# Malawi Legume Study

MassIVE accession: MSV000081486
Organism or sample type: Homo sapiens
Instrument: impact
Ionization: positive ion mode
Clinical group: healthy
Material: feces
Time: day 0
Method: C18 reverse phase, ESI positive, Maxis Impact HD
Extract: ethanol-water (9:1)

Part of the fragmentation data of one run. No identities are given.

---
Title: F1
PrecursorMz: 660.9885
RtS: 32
ions:
  - mz: 136.0676
    abundance: 57
  - mz: 200.9398
    abundance: 49
  - mz: 274.0985
    abundance: 54
  - mz: 345.0333
    abundance: 51
  - mz: 366.1412
    abundance: 87
  - mz: 385.0493
    abundance: 54
  - mz: 428.0508
    abundance: 48
  - mz: 477.0997
    abundance: 52
  - mz: 542.0657
    abundance: 69
  - mz: 577.9689
    abundance: 52
  - mz: 600.9156
    abundance: 46
  - mz: 640.9988
    abundance: 49
  - mz: 649.6857
    abundance: 45
  - mz: 660.9925
    abundance: 100

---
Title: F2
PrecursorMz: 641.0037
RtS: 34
ions:
  - mz: 167.0183
    abundance: 21
  - mz: 245.9419
    abundance: 26
  - mz: 265.8982
    abundance: 23
  - mz: 285.1084
    abundance: 21
  - mz: 305.0030
    abundance: 23
  - mz: 306.0554
    abundance: 22
  - mz: 470.0725
    abundance: 26
  - mz: 490.0202
    abundance: 26
  - mz: 496.0659
    abundance: 21
  - mz: 526.9987
    abundance: 21
  - mz: 602.0189
    abundance: 64
  - mz: 622.0405
    abundance: 26
  - mz: 630.0000
    abundance: 21
  - mz: 641.0085
    abundance: 100

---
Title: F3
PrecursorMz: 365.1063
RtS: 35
ions:
  - mz: 138.0527
    abundance: 6
  - mz: 174.0898
    abundance: 4
  - mz: 204.8881
    abundance: 5
  - mz: 215.8716
    abundance: 6
  - mz: 239.0035
    abundance: 9
  - mz: 239.0521
    abundance: 4
  - mz: 241.0792
    abundance: 7
  - mz: 257.1057
    abundance: 5
  - mz: 279.0483
    abundance: 7
  - mz: 283.0372
    abundance: 5
  - mz: 318.1335
    abundance: 4
  - mz: 339.8510
    abundance: 4
  - mz: 347.0917
    abundance: 13
  - mz: 365.1034
    abundance: 100

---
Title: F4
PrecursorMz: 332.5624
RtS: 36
ions:
  - mz: 97.0266
    abundance: 11
  - mz: 105.0158
    abundance: 4
  - mz: 110.0733
    abundance: 5
  - mz: 123.0545
    abundance: 45
  - mz: 126.0543
    abundance: 6
  - mz: 136.0602
    abundance: 51
  - mz: 137.9033
    abundance: 6
  - mz: 149.0595
    abundance: 100
  - mz: 150.0660
    abundance: 18
  - mz: 166.0466
    abundance: 4
  - mz: 200.0477
    abundance: 6
  - mz: 233.0750
    abundance: 5
  - mz: 237.0296
    abundance: 9
  - mz: 263.9936
    abundance: 6

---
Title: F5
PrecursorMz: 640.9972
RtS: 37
ions:
  - mz: 204.9744
    abundance: 30
  - mz: 222.9565
    abundance: 24
  - mz: 241.0525
    abundance: 28
  - mz: 247.9388
    abundance: 31
  - mz: 269.9350
    abundance: 22
  - mz: 313.9506
    abundance: 30
  - mz: 354.9870
    abundance: 32
  - mz: 394.9789
    abundance: 30
  - mz: 432.8721
    abundance: 24
  - mz: 437.1248
    abundance: 36
  - mz: 479.9868
    abundance: 25
  - mz: 561.9919
    abundance: 25
  - mz: 582.0092
    abundance: 72
  - mz: 602.0193
    abundance: 100

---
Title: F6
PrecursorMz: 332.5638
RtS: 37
ions:
  - mz: 97.0280
    abundance: 5
  - mz: 123.0556
    abundance: 60
  - mz: 124.0563
    abundance: 13
  - mz: 136.0627
    abundance: 57
  - mz: 149.0608
    abundance: 100
  - mz: 150.0614
    abundance: 6
  - mz: 158.9655
    abundance: 5
  - mz: 187.0712
    abundance: 10
  - mz: 196.9124
    abundance: 8
  - mz: 232.0802
    abundance: 7
  - mz: 268.9498
    abundance: 6
  - mz: 272.9772
    abundance: 7
  - mz: 278.0423
    abundance: 6
  - mz: 308.9370
    abundance: 5

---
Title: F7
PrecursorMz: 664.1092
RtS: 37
ions:
  - mz: 97.0267
    abundance: 10
  - mz: 136.0621
    abundance: 28
  - mz: 204.0850
    abundance: 8
  - mz: 232.0847
    abundance: 11
  - mz: 245.9359
    abundance: 9
  - mz: 365.1072
    abundance: 8
  - mz: 413.9761
    abundance: 11
  - mz: 428.0309
    abundance: 13
  - mz: 469.4698
    abundance: 8
  - mz: 542.0680
    abundance: 17
  - mz: 622.0303
    abundance: 100
  - mz: 623.0436
    abundance: 15
  - mz: 640.9995
    abundance: 8
  - mz: 664.1095
    abundance: 12

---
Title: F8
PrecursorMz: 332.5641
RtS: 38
ions:
  - mz: 80.0457
    abundance: 9
  - mz: 97.0268
    abundance: 15
  - mz: 105.0389
    abundance: 8
  - mz: 119.0313
    abundance: 6
  - mz: 123.0546
    abundance: 81
  - mz: 124.0583
    abundance: 14
  - mz: 136.0616
    abundance: 95
  - mz: 137.0718
    abundance: 9
  - mz: 149.0582
    abundance: 100
  - mz: 190.0045
    abundance: 6
  - mz: 216.0216
    abundance: 11
  - mz: 266.9122
    abundance: 10
  - mz: 279.9384
    abundance: 8
  - mz: 315.1274
    abundance: 7

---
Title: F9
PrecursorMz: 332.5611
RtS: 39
ions:
  - mz: 95.0807
    abundance: 6
  - mz: 105.0348
    abundance: 9
  - mz: 121.0232
    abundance: 8
  - mz: 123.0550
    abundance: 73
  - mz: 136.0602
    abundance: 72
  - mz: 149.0579
    abundance: 100
  - mz: 150.0637
    abundance: 14
  - mz: 168.8625
    abundance: 7
  - mz: 232.0869
    abundance: 9
  - mz: 268.1071
    abundance: 7
  - mz: 270.1396
    abundance: 7
  - mz: 291.0866
    abundance: 7
  - mz: 296.9007
    abundance: 8
  - mz: 329.8922
    abundance: 7

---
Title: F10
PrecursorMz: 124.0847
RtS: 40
ions:
  - mz: 83.0601
    abundance: 6
  - mz: 101.0205
    abundance: 5
  - mz: 107.0606
    abundance: 6
  - mz: 124.0850
    abundance: 100

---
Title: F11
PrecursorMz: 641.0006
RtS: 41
ions:
  - mz: 180.0374
    abundance: 15
  - mz: 187.9456
    abundance: 11
  - mz: 191.9589
    abundance: 10
  - mz: 233.0774
    abundance: 11
  - mz: 296.0094
    abundance: 13
  - mz: 301.9434
    abundance: 10
  - mz: 307.9489
    abundance: 11
  - mz: 318.9979
    abundance: 11
  - mz: 371.9775
    abundance: 19
  - mz: 389.2598
    abundance: 14
  - mz: 441.9771
    abundance: 11
  - mz: 602.0209
    abundance: 72
  - mz: 603.0186
    abundance: 15
  - mz: 640.9996
    abundance: 100

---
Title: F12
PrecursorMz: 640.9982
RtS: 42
ions:
  - mz: 123.0844
    abundance: 16
  - mz: 265.9517
    abundance: 27
  - mz: 369.1938
    abundance: 20
  - mz: 377.0071
    abundance: 18
  - mz: 430.0510
    abundance: 18
  - mz: 455.9983
    abundance: 19
  - mz: 474.0030
    abundance: 18
  - mz: 498.0482
    abundance: 16
  - mz: 518.0042
    abundance: 20
  - mz: 538.9303
    abundance: 18
  - mz: 547.9775
    abundance: 16
  - mz: 582.0153
    abundance: 36
  - mz: 602.0175
    abundance: 80
  - mz: 641.0005
    abundance: 100

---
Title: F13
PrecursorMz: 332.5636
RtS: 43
ions:
  - mz: 82.1126
    abundance: 5
  - mz: 85.0309
    abundance: 5
  - mz: 97.0287
    abundance: 13
  - mz: 123.0546
    abundance: 54
  - mz: 136.0439
    abundance: 7
  - mz: 136.0620
    abundance: 39
  - mz: 149.0336
    abundance: 4
  - mz: 149.0589
    abundance: 100
  - mz: 150.0632
    abundance: 10
  - mz: 208.9679
    abundance: 5
  - mz: 216.0325
    abundance: 4
  - mz: 232.0758
    abundance: 6
  - mz: 293.1244
    abundance: 5
  - mz: 305.8826
    abundance: 4

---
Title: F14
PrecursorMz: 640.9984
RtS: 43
ions:
  - mz: 138.0536
    abundance: 15
  - mz: 164.9565
    abundance: 16
  - mz: 170.9961
    abundance: 21
  - mz: 330.9396
    abundance: 21
  - mz: 373.4077
    abundance: 19
  - mz: 381.3708
    abundance: 34
  - mz: 435.9763
    abundance: 23
  - mz: 443.0309
    abundance: 15
  - mz: 456.0046
    abundance: 33
  - mz: 518.0089
    abundance: 15
  - mz: 588.5706
    abundance: 20
  - mz: 602.0173
    abundance: 39
  - mz: 622.9653
    abundance: 20
  - mz: 641.0030
    abundance: 100

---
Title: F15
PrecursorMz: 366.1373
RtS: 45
ions:
  - mz: 117.0908
    abundance: 51
  - mz: 138.9825
    abundance: 66
  - mz: 185.0377
    abundance: 74
  - mz: 194.9884
    abundance: 97
  - mz: 205.0164
    abundance: 66
  - mz: 208.0488
    abundance: 63
  - mz: 217.0414
    abundance: 54
  - mz: 226.0398
    abundance: 57
  - mz: 235.8741
    abundance: 94
  - mz: 263.0615
    abundance: 74
  - mz: 302.9125
    abundance: 57
  - mz: 331.9576
    abundance: 51
  - mz: 334.8914
    abundance: 54
  - mz: 337.2326
    abundance: 100

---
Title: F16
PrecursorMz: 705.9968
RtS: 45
ions:
  - mz: 169.0848
    abundance: 11
  - mz: 302.9810
    abundance: 9
  - mz: 309.0285
    abundance: 8
  - mz: 349.1928
    abundance: 8
  - mz: 366.1591
    abundance: 9
  - mz: 486.2654
    abundance: 8
  - mz: 564.6147
    abundance: 8
  - mz: 582.0212
    abundance: 10
  - mz: 602.0219
    abundance: 17
  - mz: 603.0163
    abundance: 10
  - mz: 605.0192
    abundance: 10
  - mz: 622.0256
    abundance: 18
  - mz: 644.0094
    abundance: 100
  - mz: 645.0040
    abundance: 13

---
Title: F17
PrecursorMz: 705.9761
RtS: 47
ions:
  - mz: 75.0427
    abundance: 7
  - mz: 84.9621
    abundance: 7
  - mz: 326.9888
    abundance: 8
  - mz: 455.9817
    abundance: 9
  - mz: 518.0126
    abundance: 8
  - mz: 542.5481
    abundance: 9
  - mz: 582.0263
    abundance: 9
  - mz: 602.0258
    abundance: 13
  - mz: 603.0192
    abundance: 8
  - mz: 643.9451
    abundance: 7
  - mz: 644.0056
    abundance: 100
  - mz: 645.0406
    abundance: 7
  - mz: 685.9690
    abundance: 10
  - mz: 705.9786
    abundance: 51

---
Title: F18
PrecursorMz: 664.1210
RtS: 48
ions:
  - mz: 136.0607
    abundance: 7
  - mz: 227.9614
    abundance: 5
  - mz: 292.9185
    abundance: 5
  - mz: 320.0131
    abundance: 4
  - mz: 348.0757
    abundance: 5
  - mz: 413.9867
    abundance: 4
  - mz: 428.0314
    abundance: 10
  - mz: 455.9861
    abundance: 6
  - mz: 475.9935
    abundance: 7
  - mz: 527.0684
    abundance: 4
  - mz: 542.0632
    abundance: 14
  - mz: 602.0214
    abundance: 6
  - mz: 622.0276
    abundance: 100
  - mz: 623.0298
    abundance: 13

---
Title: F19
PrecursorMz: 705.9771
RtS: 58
ions:
  - mz: 204.0260
    abundance: 10
  - mz: 204.0790
    abundance: 8
  - mz: 331.2152
    abundance: 7
  - mz: 349.9825
    abundance: 9
  - mz: 372.0077
    abundance: 8
  - mz: 440.4674
    abundance: 7
  - mz: 448.1185
    abundance: 10
  - mz: 531.0632
    abundance: 8
  - mz: 601.0685
    abundance: 9
  - mz: 602.0263
    abundance: 18
  - mz: 619.5996
    abundance: 9
  - mz: 644.0106
    abundance: 100
  - mz: 645.0142
    abundance: 46
  - mz: 685.9950
    abundance: 8

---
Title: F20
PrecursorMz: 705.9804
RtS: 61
ions:
  - mz: 83.0216
    abundance: 6
  - mz: 204.0833
    abundance: 12
  - mz: 242.9625
    abundance: 10
  - mz: 287.9407
    abundance: 6
  - mz: 391.2122
    abundance: 6
  - mz: 395.3061
    abundance: 8
  - mz: 410.8852
    abundance: 8
  - mz: 446.9764
    abundance: 6
  - mz: 602.0208
    abundance: 23
  - mz: 622.0275
    abundance: 14
  - mz: 637.9818
    abundance: 7
  - mz: 643.9385
    abundance: 8
  - mz: 644.0092
    abundance: 100
  - mz: 645.0141
    abundance: 15

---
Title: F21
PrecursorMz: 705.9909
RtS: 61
ions:
  - mz: 84.9482
    abundance: 5
  - mz: 154.9958
    abundance: 5
  - mz: 159.0041
    abundance: 5
  - mz: 274.9304
    abundance: 6
  - mz: 393.9710
    abundance: 6
  - mz: 400.7541
    abundance: 6
  - mz: 455.9942
    abundance: 6
  - mz: 498.0026
    abundance: 6
  - mz: 579.0605
    abundance: 6
  - mz: 602.0024
    abundance: 5
  - mz: 644.0093
    abundance: 100
  - mz: 645.0101
    abundance: 18
  - mz: 656.0033
    abundance: 8
  - mz: 685.9686
    abundance: 7

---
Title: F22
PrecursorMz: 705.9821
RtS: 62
ions:
  - mz: 217.9245
    abundance: 8
  - mz: 310.9168
    abundance: 8
  - mz: 311.9395
    abundance: 7
  - mz: 316.9329
    abundance: 7
  - mz: 351.0340
    abundance: 7
  - mz: 429.9418
    abundance: 8
  - mz: 496.8310
    abundance: 7
  - mz: 602.0264
    abundance: 44
  - mz: 603.0228
    abundance: 10
  - mz: 630.7217
    abundance: 8
  - mz: 641.5001
    abundance: 7
  - mz: 644.0170
    abundance: 100
  - mz: 703.9878
    abundance: 8
  - mz: 705.9860
    abundance: 66

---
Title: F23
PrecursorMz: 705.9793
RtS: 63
ions:
  - mz: 344.6722
    abundance: 8
  - mz: 355.0256
    abundance: 6
  - mz: 409.4870
    abundance: 6
  - mz: 469.0626
    abundance: 6
  - mz: 560.0195
    abundance: 8
  - mz: 582.0128
    abundance: 10
  - mz: 602.0239
    abundance: 33
  - mz: 603.0314
    abundance: 9
  - mz: 603.8409
    abundance: 7
  - mz: 610.6194
    abundance: 6
  - mz: 644.0073
    abundance: 100
  - mz: 645.0181
    abundance: 11
  - mz: 646.0080
    abundance: 10
  - mz: 705.9719
    abundance: 80

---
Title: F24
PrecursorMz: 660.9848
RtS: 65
ions:
  - mz: 230.9730
    abundance: 33
  - mz: 289.0101
    abundance: 33
  - mz: 298.9578
    abundance: 32
  - mz: 328.1900
    abundance: 34
  - mz: 477.9382
    abundance: 37
  - mz: 483.0013
    abundance: 32
  - mz: 542.5154
    abundance: 34
  - mz: 602.0438
    abundance: 32
  - mz: 622.0197
    abundance: 100
  - mz: 623.0298
    abundance: 45
  - mz: 639.0759
    abundance: 31
  - mz: 640.9957
    abundance: 41
  - mz: 641.5139
    abundance: 52
  - mz: 660.9838
    abundance: 52

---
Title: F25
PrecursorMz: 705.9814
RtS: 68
ions:
  - mz: 216.0124
    abundance: 6
  - mz: 288.9277
    abundance: 6
  - mz: 435.9899
    abundance: 5
  - mz: 478.0275
    abundance: 6
  - mz: 541.0073
    abundance: 7
  - mz: 582.0172
    abundance: 5
  - mz: 594.7444
    abundance: 5
  - mz: 602.0175
    abundance: 13
  - mz: 622.0207
    abundance: 9
  - mz: 644.0110
    abundance: 100
  - mz: 644.9807
    abundance: 5
  - mz: 645.0165
    abundance: 13
  - mz: 703.3801
    abundance: 5
  - mz: 705.9709
    abundance: 29

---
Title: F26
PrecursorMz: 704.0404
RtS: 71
ions:
  - mz: 138.0535
    abundance: 8
  - mz: 295.0357
    abundance: 7
  - mz: 309.9139
    abundance: 8
  - mz: 327.9678
    abundance: 8
  - mz: 330.9518
    abundance: 10
  - mz: 404.0486
    abundance: 8
  - mz: 448.8982
    abundance: 9
  - mz: 488.0903
    abundance: 12
  - mz: 517.9703
    abundance: 8
  - mz: 549.1102
    abundance: 8
  - mz: 602.0217
    abundance: 33
  - mz: 622.0378
    abundance: 9
  - mz: 644.0137
    abundance: 100
  - mz: 644.0839
    abundance: 8

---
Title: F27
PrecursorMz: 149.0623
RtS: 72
ions:
  - mz: 86.9917
    abundance: 3
  - mz: 91.0543
    abundance: 5
  - mz: 99.0033
    abundance: 4
  - mz: 104.0087
    abundance: 3
  - mz: 105.0331
    abundance: 15
  - mz: 126.9959
    abundance: 7
  - mz: 130.9640
    abundance: 3
  - mz: 132.0065
    abundance: 3
  - mz: 134.0796
    abundance: 3
  - mz: 146.0329
    abundance: 3
  - mz: 149.0598
    abundance: 100

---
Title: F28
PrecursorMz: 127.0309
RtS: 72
ions:
  - mz: 82.0646
    abundance: 15
  - mz: 84.9594
    abundance: 100
  - mz: 86.9637
    abundance: 15
  - mz: 102.9707
    abundance: 24
  - mz: 109.0263
    abundance: 33

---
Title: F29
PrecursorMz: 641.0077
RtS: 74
ions:
  - mz: 183.0073
    abundance: 7
  - mz: 219.0248
    abundance: 9
  - mz: 335.8920
    abundance: 7
  - mz: 359.2152
    abundance: 7
  - mz: 392.9531
    abundance: 6
  - mz: 494.4977
    abundance: 7
  - mz: 508.5093
    abundance: 11
  - mz: 516.7940
    abundance: 7
  - mz: 562.0120
    abundance: 14
  - mz: 569.1635
    abundance: 8
  - mz: 586.6976
    abundance: 7
  - mz: 602.0238
    abundance: 51
  - mz: 622.0275
    abundance: 7
  - mz: 641.0056
    abundance: 100

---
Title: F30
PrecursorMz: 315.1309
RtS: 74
ions:
  - mz: 105.0322
    abundance: 13
  - mz: 106.0501
    abundance: 5
  - mz: 120.9381
    abundance: 8
  - mz: 149.0375
    abundance: 12
  - mz: 149.0587
    abundance: 100
  - mz: 150.0634
    abundance: 14
  - mz: 168.9211
    abundance: 5
  - mz: 174.8953
    abundance: 5
  - mz: 188.9270
    abundance: 5
  - mz: 193.0054
    abundance: 4
  - mz: 209.1141
    abundance: 5
  - mz: 250.9382
    abundance: 4
  - mz: 265.1711
    abundance: 5
  - mz: 284.9227
    abundance: 4

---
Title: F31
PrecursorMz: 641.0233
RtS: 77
ions:
  - mz: 288.9594
    abundance: 17
  - mz: 295.9294
    abundance: 17
  - mz: 398.9137
    abundance: 17
  - mz: 445.8646
    abundance: 16
  - mz: 456.0014
    abundance: 17
  - mz: 457.9841
    abundance: 17
  - mz: 517.9452
    abundance: 18
  - mz: 552.8227
    abundance: 23
  - mz: 562.0057
    abundance: 15
  - mz: 582.0074
    abundance: 19
  - mz: 602.0204
    abundance: 100
  - mz: 603.0059
    abundance: 27
  - mz: 622.0229
    abundance: 22
  - mz: 637.9843
    abundance: 17

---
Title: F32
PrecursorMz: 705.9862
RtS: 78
ions:
  - mz: 84.9103
    abundance: 6
  - mz: 84.9596
    abundance: 8
  - mz: 125.0279
    abundance: 7
  - mz: 321.0426
    abundance: 6
  - mz: 468.2594
    abundance: 8
  - mz: 518.0044
    abundance: 9
  - mz: 538.0222
    abundance: 7
  - mz: 602.0248
    abundance: 32
  - mz: 644.0085
    abundance: 100
  - mz: 645.0203
    abundance: 15
  - mz: 646.0081
    abundance: 16
  - mz: 647.0257
    abundance: 7
  - mz: 675.9176
    abundance: 6
  - mz: 705.9823
    abundance: 44

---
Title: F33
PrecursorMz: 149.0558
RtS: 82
ions:
  - mz: 84.9626
    abundance: 25
  - mz: 105.0325
    abundance: 100
  - mz: 126.9724
    abundance: 25
  - mz: 132.0034
    abundance: 78
  - mz: 144.9574
    abundance: 38
  - mz: 145.0105
    abundance: 26

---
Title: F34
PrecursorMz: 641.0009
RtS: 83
ions:
  - mz: 243.9431
    abundance: 5
  - mz: 246.9147
    abundance: 6
  - mz: 254.9267
    abundance: 5
  - mz: 334.9539
    abundance: 6
  - mz: 340.0814
    abundance: 8
  - mz: 359.1210
    abundance: 8
  - mz: 519.9941
    abundance: 9
  - mz: 527.0063
    abundance: 6
  - mz: 540.0090
    abundance: 9
  - mz: 602.0183
    abundance: 37
  - mz: 603.0267
    abundance: 10
  - mz: 622.0198
    abundance: 5
  - mz: 637.9924
    abundance: 6
  - mz: 641.0073
    abundance: 100

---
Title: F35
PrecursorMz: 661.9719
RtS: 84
ions:
  - mz: 247.9295
    abundance: 10
  - mz: 287.0421
    abundance: 8
  - mz: 290.9299
    abundance: 7
  - mz: 347.9529
    abundance: 7
  - mz: 373.9926
    abundance: 7
  - mz: 382.8566
    abundance: 8
  - mz: 477.9863
    abundance: 10
  - mz: 494.0142
    abundance: 7
  - mz: 540.0079
    abundance: 12
  - mz: 559.4079
    abundance: 7
  - mz: 602.0195
    abundance: 30
  - mz: 622.0299
    abundance: 100
  - mz: 641.0080
    abundance: 15
  - mz: 659.9849
    abundance: 36

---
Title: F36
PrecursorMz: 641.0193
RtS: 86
ions:
  - mz: 275.9369
    abundance: 19
  - mz: 318.2276
    abundance: 22
  - mz: 349.9991
    abundance: 18
  - mz: 361.0953
    abundance: 17
  - mz: 371.9829
    abundance: 18
  - mz: 464.8958
    abundance: 20
  - mz: 540.0069
    abundance: 45
  - mz: 562.0079
    abundance: 18
  - mz: 582.0211
    abundance: 22
  - mz: 583.0326
    abundance: 18
  - mz: 601.9668
    abundance: 39
  - mz: 602.0286
    abundance: 100
  - mz: 603.0297
    abundance: 19
  - mz: 637.9594
    abundance: 21

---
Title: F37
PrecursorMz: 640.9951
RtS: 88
ions:
  - mz: 231.0099
    abundance: 8
  - mz: 273.9691
    abundance: 11
  - mz: 278.0753
    abundance: 8
  - mz: 332.9393
    abundance: 8
  - mz: 415.9966
    abundance: 8
  - mz: 503.9723
    abundance: 10
  - mz: 533.2494
    abundance: 8
  - mz: 536.0403
    abundance: 10
  - mz: 595.0440
    abundance: 9
  - mz: 602.0228
    abundance: 60
  - mz: 605.0405
    abundance: 9
  - mz: 615.9467
    abundance: 9
  - mz: 617.9843
    abundance: 8
  - mz: 641.0027
    abundance: 100

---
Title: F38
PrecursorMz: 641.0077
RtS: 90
ions:
  - mz: 149.0122
    abundance: 12
  - mz: 254.9303
    abundance: 19
  - mz: 288.9288
    abundance: 12
  - mz: 330.9547
    abundance: 13
  - mz: 492.0270
    abundance: 16
  - mz: 497.9902
    abundance: 14
  - mz: 519.9931
    abundance: 12
  - mz: 530.4211
    abundance: 14
  - mz: 562.0231
    abundance: 14
  - mz: 598.9981
    abundance: 15
  - mz: 602.0248
    abundance: 69
  - mz: 603.0257
    abundance: 18
  - mz: 617.9551
    abundance: 12
  - mz: 641.0057
    abundance: 100

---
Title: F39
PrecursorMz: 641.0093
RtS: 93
ions:
  - mz: 145.9595
    abundance: 16
  - mz: 273.9224
    abundance: 14
  - mz: 312.9403
    abundance: 19
  - mz: 319.1747
    abundance: 18
  - mz: 397.9975
    abundance: 15
  - mz: 455.9774
    abundance: 14
  - mz: 492.9699
    abundance: 14
  - mz: 517.9926
    abundance: 23
  - mz: 525.5338
    abundance: 14
  - mz: 542.0179
    abundance: 16
  - mz: 602.0270
    abundance: 72
  - mz: 603.0178
    abundance: 14
  - mz: 615.1172
    abundance: 14
  - mz: 641.0027
    abundance: 100

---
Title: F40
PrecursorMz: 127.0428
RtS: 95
ions:
  - mz: 79.0523
    abundance: 7
  - mz: 84.9578
    abundance: 100
  - mz: 99.0784
    abundance: 9
  - mz: 102.9644
    abundance: 18

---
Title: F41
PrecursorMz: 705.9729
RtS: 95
ions:
  - mz: 226.0526
    abundance: 11
  - mz: 309.9591
    abundance: 10
  - mz: 395.4825
    abundance: 10
  - mz: 434.8679
    abundance: 10
  - mz: 459.4426
    abundance: 10
  - mz: 518.0051
    abundance: 10
  - mz: 538.0023
    abundance: 9
  - mz: 602.0167
    abundance: 36
  - mz: 622.0268
    abundance: 15
  - mz: 640.8754
    abundance: 9
  - mz: 641.5178
    abundance: 9
  - mz: 644.0063
    abundance: 100
  - mz: 646.0020
    abundance: 13
  - mz: 705.9755
    abundance: 63

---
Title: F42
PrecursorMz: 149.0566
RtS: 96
ions:
  - mz: 97.9924
    abundance: 5
  - mz: 103.0448
    abundance: 4
  - mz: 104.0063
    abundance: 5
  - mz: 105.0319
    abundance: 33
  - mz: 122.0161
    abundance: 3
  - mz: 126.0348
    abundance: 6
  - mz: 130.9662
    abundance: 4
  - mz: 132.0026
    abundance: 12
  - mz: 146.0251
    abundance: 4
  - mz: 147.0351
    abundance: 9
  - mz: 149.0603
    abundance: 100

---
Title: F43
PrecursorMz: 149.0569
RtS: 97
ions:
  - mz: 84.0466
    abundance: 8
  - mz: 84.9581
    abundance: 8
  - mz: 85.0259
    abundance: 7
  - mz: 104.0440
    abundance: 8
  - mz: 105.0312
    abundance: 28
  - mz: 121.0319
    abundance: 9
  - mz: 122.0157
    abundance: 5
  - mz: 130.0849
    abundance: 9
  - mz: 132.0023
    abundance: 5
  - mz: 139.9792
    abundance: 6
  - mz: 149.0581
    abundance: 100

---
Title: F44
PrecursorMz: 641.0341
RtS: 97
ions:
  - mz: 245.9371
    abundance: 16
  - mz: 259.9109
    abundance: 15
  - mz: 289.9380
    abundance: 20
  - mz: 305.7629
    abundance: 17
  - mz: 324.9624
    abundance: 15
  - mz: 403.8605
    abundance: 23
  - mz: 521.9871
    abundance: 17
  - mz: 538.0068
    abundance: 15
  - mz: 542.9890
    abundance: 15
  - mz: 557.8696
    abundance: 16
  - mz: 577.9673
    abundance: 16
  - mz: 602.0327
    abundance: 100
  - mz: 622.0280
    abundance: 42
  - mz: 624.9525
    abundance: 19

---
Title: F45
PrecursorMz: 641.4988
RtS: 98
ions:
  - mz: 221.9870
    abundance: 14
  - mz: 248.9749
    abundance: 18
  - mz: 250.9403
    abundance: 22
  - mz: 258.9882
    abundance: 16
  - mz: 285.0019
    abundance: 17
  - mz: 289.9758
    abundance: 15
  - mz: 307.9954
    abundance: 17
  - mz: 373.9565
    abundance: 17
  - mz: 481.9836
    abundance: 15
  - mz: 542.6637
    abundance: 15
  - mz: 582.0231
    abundance: 28
  - mz: 602.0219
    abundance: 100
  - mz: 604.0239
    abundance: 15
  - mz: 617.9651
    abundance: 22

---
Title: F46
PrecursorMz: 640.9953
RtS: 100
ions:
  - mz: 84.0419
    abundance: 9
  - mz: 197.0096
    abundance: 9
  - mz: 246.9195
    abundance: 12
  - mz: 317.9977
    abundance: 10
  - mz: 371.9714
    abundance: 8
  - mz: 394.8147
    abundance: 10
  - mz: 464.8755
    abundance: 8
  - mz: 518.0012
    abundance: 11
  - mz: 541.9952
    abundance: 13
  - mz: 562.0121
    abundance: 9
  - mz: 563.9633
    abundance: 8
  - mz: 602.0287
    abundance: 90
  - mz: 603.0223
    abundance: 12
  - mz: 641.0031
    abundance: 100

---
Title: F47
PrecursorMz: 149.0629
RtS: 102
ions:
  - mz: 84.9610
    abundance: 9
  - mz: 99.0036
    abundance: 14
  - mz: 105.0336
    abundance: 50
  - mz: 125.9854
    abundance: 6
  - mz: 130.0043
    abundance: 6
  - mz: 130.0863
    abundance: 17
  - mz: 130.9677
    abundance: 5
  - mz: 146.9197
    abundance: 5
  - mz: 149.0605
    abundance: 100

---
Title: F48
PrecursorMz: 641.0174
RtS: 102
ions:
  - mz: 206.0131
    abundance: 12
  - mz: 228.9079
    abundance: 12
  - mz: 274.9330
    abundance: 14
  - mz: 313.2007
    abundance: 12
  - mz: 325.9091
    abundance: 11
  - mz: 414.9572
    abundance: 14
  - mz: 455.9987
    abundance: 20
  - mz: 539.2302
    abundance: 15
  - mz: 541.0177
    abundance: 13
  - mz: 562.0102
    abundance: 16
  - mz: 582.0018
    abundance: 21
  - mz: 601.9757
    abundance: 20
  - mz: 602.0159
    abundance: 100
  - mz: 603.0440
    abundance: 12

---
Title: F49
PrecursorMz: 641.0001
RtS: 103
ions:
  - mz: 258.9805
    abundance: 9
  - mz: 269.9898
    abundance: 9
  - mz: 294.9592
    abundance: 9
  - mz: 299.1832
    abundance: 8
  - mz: 388.8985
    abundance: 9
  - mz: 404.9390
    abundance: 9
  - mz: 521.9911
    abundance: 11
  - mz: 554.0039
    abundance: 9
  - mz: 582.0211
    abundance: 9
  - mz: 602.0235
    abundance: 35
  - mz: 604.0146
    abundance: 10
  - mz: 617.9753
    abundance: 9
  - mz: 631.5052
    abundance: 12
  - mz: 641.0057
    abundance: 100

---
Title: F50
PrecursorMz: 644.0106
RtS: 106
ions:
  - mz: 120.9758
    abundance: 1
  - mz: 134.1035
    abundance: 1
  - mz: 205.0172
    abundance: 1
  - mz: 218.0353
    abundance: 1
  - mz: 264.9105
    abundance: 1
  - mz: 518.0038
    abundance: 2
  - mz: 520.9227
    abundance: 1
  - mz: 582.0215
    abundance: 2
  - mz: 601.9548
    abundance: 1
  - mz: 602.0215
    abundance: 8
  - mz: 603.0255
    abundance: 2
  - mz: 641.0010
    abundance: 12
  - mz: 641.5117
    abundance: 6
  - mz: 644.0109
    abundance: 100

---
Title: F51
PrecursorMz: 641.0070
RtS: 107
ions:
  - mz: 163.0410
    abundance: 11
  - mz: 265.9318
    abundance: 9
  - mz: 271.7332
    abundance: 9
  - mz: 352.9407
    abundance: 9
  - mz: 478.9180
    abundance: 8
  - mz: 518.0071
    abundance: 18
  - mz: 537.9952
    abundance: 10
  - mz: 565.9843
    abundance: 11
  - mz: 566.2755
    abundance: 8
  - mz: 582.0089
    abundance: 9
  - mz: 602.0233
    abundance: 39
  - mz: 603.9828
    abundance: 9
  - mz: 637.9776
    abundance: 9
  - mz: 641.0034
    abundance: 100

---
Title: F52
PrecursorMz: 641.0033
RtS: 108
ions:
  - mz: 287.9319
    abundance: 9
  - mz: 335.1058
    abundance: 9
  - mz: 337.9952
    abundance: 14
  - mz: 521.9904
    abundance: 11
  - mz: 524.9756
    abundance: 8
  - mz: 538.0109
    abundance: 14
  - mz: 542.2794
    abundance: 9
  - mz: 559.0433
    abundance: 12
  - mz: 602.0237
    abundance: 45
  - mz: 603.0236
    abundance: 21
  - mz: 621.6843
    abundance: 9
  - mz: 628.1567
    abundance: 9
  - mz: 637.9695
    abundance: 18
  - mz: 641.0019
    abundance: 100

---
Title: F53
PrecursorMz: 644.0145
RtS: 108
ions:
  - mz: 287.9444
    abundance: 4
  - mz: 288.9236
    abundance: 4
  - mz: 328.9941
    abundance: 3
  - mz: 337.0994
    abundance: 3
  - mz: 518.0069
    abundance: 3
  - mz: 561.9884
    abundance: 3
  - mz: 582.0212
    abundance: 5
  - mz: 593.0237
    abundance: 3
  - mz: 602.0142
    abundance: 9
  - mz: 602.8672
    abundance: 3
  - mz: 603.0241
    abundance: 6
  - mz: 641.0025
    abundance: 26
  - mz: 641.5096
    abundance: 7
  - mz: 644.0129
    abundance: 100

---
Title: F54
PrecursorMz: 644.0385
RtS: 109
ions:
  - mz: 141.0616
    abundance: 11
  - mz: 204.0872
    abundance: 7
  - mz: 210.9184
    abundance: 7
  - mz: 415.9725
    abundance: 8
  - mz: 498.0185
    abundance: 9
  - mz: 520.0212
    abundance: 7
  - mz: 537.9849
    abundance: 7
  - mz: 582.0170
    abundance: 11
  - mz: 602.0215
    abundance: 76
  - mz: 617.9760
    abundance: 13
  - mz: 640.4410
    abundance: 8
  - mz: 641.0085
    abundance: 100
  - mz: 641.5122
    abundance: 26
  - mz: 642.0115
    abundance: 23

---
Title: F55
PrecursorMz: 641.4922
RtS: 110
ions:
  - mz: 99.9994
    abundance: 18
  - mz: 234.9846
    abundance: 20
  - mz: 282.9803
    abundance: 20
  - mz: 329.0070
    abundance: 18
  - mz: 474.4134
    abundance: 21
  - mz: 477.9843
    abundance: 24
  - mz: 485.1800
    abundance: 20
  - mz: 582.0120
    abundance: 20
  - mz: 583.0471
    abundance: 18
  - mz: 583.1761
    abundance: 20
  - mz: 595.7650
    abundance: 23
  - mz: 602.0242
    abundance: 100
  - mz: 602.3787
    abundance: 19
  - mz: 639.8315
    abundance: 20

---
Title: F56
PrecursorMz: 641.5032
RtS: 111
ions:
  - mz: 229.0748
    abundance: 13
  - mz: 232.9143
    abundance: 12
  - mz: 246.9289
    abundance: 12
  - mz: 247.9320
    abundance: 13
  - mz: 332.9398
    abundance: 18
  - mz: 432.7065
    abundance: 18
  - mz: 457.9970
    abundance: 12
  - mz: 517.9984
    abundance: 27
  - mz: 538.0317
    abundance: 13
  - mz: 539.0029
    abundance: 13
  - mz: 541.0211
    abundance: 16
  - mz: 602.0193
    abundance: 100
  - mz: 635.9711
    abundance: 15
  - mz: 641.5022
    abundance: 46

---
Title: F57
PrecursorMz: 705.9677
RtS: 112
ions:
  - mz: 191.0287
    abundance: 8
  - mz: 288.9379
    abundance: 9
  - mz: 311.0406
    abundance: 7
  - mz: 321.0639
    abundance: 7
  - mz: 328.9743
    abundance: 7
  - mz: 366.0181
    abundance: 7
  - mz: 397.8901
    abundance: 8
  - mz: 582.0087
    abundance: 10
  - mz: 602.0252
    abundance: 32
  - mz: 622.0255
    abundance: 9
  - mz: 637.0120
    abundance: 9
  - mz: 644.0121
    abundance: 100
  - mz: 645.0170
    abundance: 15
  - mz: 646.0256
    abundance: 13

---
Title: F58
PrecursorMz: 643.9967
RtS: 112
ions:
  - mz: 204.0858
    abundance: 9
  - mz: 211.8970
    abundance: 8
  - mz: 287.9468
    abundance: 8
  - mz: 311.9428
    abundance: 11
  - mz: 318.9484
    abundance: 8
  - mz: 440.1760
    abundance: 7
  - mz: 538.0085
    abundance: 9
  - mz: 602.0147
    abundance: 39
  - mz: 637.9628
    abundance: 8
  - mz: 640.9495
    abundance: 14
  - mz: 641.0019
    abundance: 100
  - mz: 641.1825
    abundance: 9
  - mz: 641.4979
    abundance: 30
  - mz: 642.0072
    abundance: 14

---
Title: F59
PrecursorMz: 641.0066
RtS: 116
ions:
  - mz: 191.9610
    abundance: 8
  - mz: 194.0172
    abundance: 9
  - mz: 268.9916
    abundance: 11
  - mz: 292.1017
    abundance: 8
  - mz: 351.9605
    abundance: 8
  - mz: 477.9637
    abundance: 8
  - mz: 499.9839
    abundance: 8
  - mz: 518.0255
    abundance: 8
  - mz: 538.0026
    abundance: 8
  - mz: 601.9812
    abundance: 10
  - mz: 602.0260
    abundance: 68
  - mz: 603.0432
    abundance: 9
  - mz: 617.9644
    abundance: 7
  - mz: 641.0043
    abundance: 100

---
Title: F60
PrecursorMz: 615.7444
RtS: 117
ions:
  - mz: 212.9186
    abundance: 49
  - mz: 225.9342
    abundance: 28
  - mz: 227.9250
    abundance: 36
  - mz: 243.9412
    abundance: 74
  - mz: 244.9244
    abundance: 32
  - mz: 245.9367
    abundance: 99
  - mz: 246.9210
    abundance: 55
  - mz: 247.9321
    abundance: 100
  - mz: 285.9507
    abundance: 49
  - mz: 290.9301
    abundance: 32
  - mz: 331.9529
    abundance: 46
  - mz: 349.9586
    abundance: 29
  - mz: 413.9751
    abundance: 35
  - mz: 540.0056
    abundance: 42
